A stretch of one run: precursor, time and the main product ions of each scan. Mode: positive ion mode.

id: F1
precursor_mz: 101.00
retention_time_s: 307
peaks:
83.050; 100
89.002; 18

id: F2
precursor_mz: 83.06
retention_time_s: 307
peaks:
83.061; 100
80.035; 14

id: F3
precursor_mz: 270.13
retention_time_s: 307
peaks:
252.115; 100
212.084; 65
176.143; 50
184.052; 11
194.073; 6

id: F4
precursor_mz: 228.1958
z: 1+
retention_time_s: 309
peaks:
95.086; 100
175.148; 76
109.102; 74
83.086; 41
81.071; 37
97.102; 31
193.159; 23
133.101; 22
119.086; 20
151.148; 17
147.117; 15
93.070; 14
123.117; 12
111.081; 11
97.065; 10
137.096; 10
135.117; 9
105.071; 8
107.086; 8
149.132; 8
85.066; 5
228.197; 4
111.117; 4
123.080; 4

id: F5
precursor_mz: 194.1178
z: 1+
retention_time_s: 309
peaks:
194.118; 100
135.044; 32
170.972; 17
141.971; 9
142.980; 2
95.039; 2

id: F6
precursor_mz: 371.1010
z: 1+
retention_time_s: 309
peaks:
285.010; 100
91.058; 80
355.069; 18
268.978; 8
270.018; 6
299.064; 6
130.121; 5
323.094; 5

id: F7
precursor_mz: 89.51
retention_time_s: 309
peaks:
87.005; 100
77.999; 25
75.497; 6

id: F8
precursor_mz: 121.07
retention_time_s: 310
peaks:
93.070; 100
91.055; 25
95.050; 7
115.970; 6

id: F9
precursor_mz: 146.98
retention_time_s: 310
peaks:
123.965; 100
84.960; 12
105.954; 11
119.086; 4

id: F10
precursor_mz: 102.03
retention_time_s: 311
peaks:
79.019; 100
88.024; 25

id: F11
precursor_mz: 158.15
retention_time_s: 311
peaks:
102.092; 100
125.003; 7

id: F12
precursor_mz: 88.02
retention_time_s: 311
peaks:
86.007; 100
88.022; 46
84.111; 8

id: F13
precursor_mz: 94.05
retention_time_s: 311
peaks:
80.035; 100
82.014; 78
92.001; 13
91.002; 11

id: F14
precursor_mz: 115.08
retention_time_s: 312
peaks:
97.065; 100
92.000; 8
79.055; 5

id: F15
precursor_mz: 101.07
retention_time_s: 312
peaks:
83.050; 100
101.072; 13
89.003; 12
90.002; 5

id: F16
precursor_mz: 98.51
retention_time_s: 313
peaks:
87.005; 100
81.070; 15
77.999; 14
90.948; 7
96.010; 7

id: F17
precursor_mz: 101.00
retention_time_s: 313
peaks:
83.050; 100
89.002; 12

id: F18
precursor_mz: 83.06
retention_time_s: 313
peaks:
83.061; 100
80.035; 25
81.034; 7

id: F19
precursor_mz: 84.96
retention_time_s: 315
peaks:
84.960; 100
85.065; 14
85.029; 13
85.051; 3

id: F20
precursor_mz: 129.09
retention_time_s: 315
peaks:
83.086; 100
111.081; 81
129.091; 43
83.050; 22
93.070; 15
101.060; 9
111.045; 6
88.969; 6
87.081; 6
118.968; 5

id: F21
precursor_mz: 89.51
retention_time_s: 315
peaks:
87.005; 100
77.999; 30
75.497; 5

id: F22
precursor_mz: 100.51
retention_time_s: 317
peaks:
83.050; 100
89.002; 89
83.086; 61
86.004; 33
98.008; 30
76.999; 7
82.074; 6
95.009; 5
80.959; 5
98.019; 4

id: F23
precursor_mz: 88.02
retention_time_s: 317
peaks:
86.008; 100
88.022; 55
85.007; 17

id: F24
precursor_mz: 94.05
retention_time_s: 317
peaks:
80.035; 100
82.014; 73
92.000; 15
91.001; 14

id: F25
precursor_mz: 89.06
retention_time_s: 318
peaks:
87.005; 100
77.999; 27
86.007; 5

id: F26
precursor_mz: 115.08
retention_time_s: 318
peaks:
97.065; 100
92.000; 6

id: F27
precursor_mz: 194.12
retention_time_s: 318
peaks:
194.118; 100
135.044; 32
170.973; 12
141.970; 8

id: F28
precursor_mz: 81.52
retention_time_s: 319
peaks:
79.018; 100
79.055; 73

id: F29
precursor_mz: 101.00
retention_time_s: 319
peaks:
83.050; 100
89.003; 32
98.008; 5

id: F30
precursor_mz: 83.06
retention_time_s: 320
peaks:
83.061; 100
80.035; 26
81.015; 7

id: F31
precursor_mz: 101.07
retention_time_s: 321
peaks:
83.050; 100
101.072; 15
89.003; 11

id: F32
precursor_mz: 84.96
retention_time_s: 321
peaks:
84.960; 100
85.065; 19
85.029; 16
85.052; 3

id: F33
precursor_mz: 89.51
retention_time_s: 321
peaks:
87.005; 100
77.999; 26
75.497; 6

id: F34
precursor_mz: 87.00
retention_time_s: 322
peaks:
87.045; 100
87.005; 29
87.081; 6

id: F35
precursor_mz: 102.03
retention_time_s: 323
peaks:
79.019; 100
88.024; 31
81.996; 4

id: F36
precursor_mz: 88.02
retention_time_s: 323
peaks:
86.008; 100
77.002; 54
88.022; 43
85.008; 12
77.989; 10

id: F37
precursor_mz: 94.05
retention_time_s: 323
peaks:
80.035; 100
82.014; 59
92.000; 55
91.001; 17

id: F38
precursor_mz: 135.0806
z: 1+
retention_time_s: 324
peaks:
107.086; 100
135.080; 78
107.050; 64
79.055; 32
95.050; 31
93.070; 10
89.060; 9
105.071; 8
91.055; 6

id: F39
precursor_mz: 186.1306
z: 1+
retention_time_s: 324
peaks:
163.115; 100
186.129; 39
93.037; 25
75.027; 15
107.086; 12
79.022; 10
145.105; 9
107.053; 9
95.017; 7
87.874; 6

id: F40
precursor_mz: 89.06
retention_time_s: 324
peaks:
87.005; 100
77.999; 23

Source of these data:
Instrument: Q Exactive
Study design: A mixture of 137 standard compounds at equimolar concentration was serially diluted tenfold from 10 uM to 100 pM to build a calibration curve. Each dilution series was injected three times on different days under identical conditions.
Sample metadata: material: mixture of 137 standard compounds; run type: standard; dose: 10 nM; method: Q Exactive
Study: 137 Standarts QE No Background
MassIVE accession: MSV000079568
